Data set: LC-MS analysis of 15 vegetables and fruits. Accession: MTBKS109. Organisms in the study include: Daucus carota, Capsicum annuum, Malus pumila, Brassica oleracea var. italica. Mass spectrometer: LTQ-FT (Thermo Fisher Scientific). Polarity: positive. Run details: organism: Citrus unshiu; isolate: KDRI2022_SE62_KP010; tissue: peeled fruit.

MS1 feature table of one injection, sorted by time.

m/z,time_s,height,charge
394.973,584,1.5e5,-
539.935,584,1.4e5,-
192.062,588,6.6e5,-
425.953,588,2.1e5,-
839.168,588,1.3e5,-
967.422,591,1.7e5,-
439.932,591,1.6e5,-
194.059,591,1.2e5,-
265.015,594,1.6e6,1
241.999,594,6.0e5,1
677.022,594,5.7e5,-
675.750,594,5.2e5,-
673.221,594,5.0e5,-
257.977,594,4.1e5,-
208.039,594,2.5e5,-
169.046,594,2.3e5,-
959.672,594,2.2e5,-
610.565,594,2.1e5,-
151.035,594,2.1e5,-
537.932,594,1.9e5,-
674.483,594,1.8e5,-
218.983,594,1.3e5,-
280.993,598,9.8e5,1
614.740,598,4.2e5,-
197.040,598,3.5e5,-
750.204,598,3.5e5,-
747.091,598,3.5e5,-
612.646,598,3.3e5,-
423.954,598,3.2e5,-
843.096,598,2.8e5,-
964.825,598,2.7e5,-
213.018,598,2.1e5,-
615.795,598,1.8e5,-
424.955,598,1.5e5,-
846.070,598,1.5e5,-
553.910,601,1.2e5,-
147.113,633,2.2e5,-
279.202,633,2.1e5,-
265.186,633,1.9e5,-
419.246,633,1.2e5,-
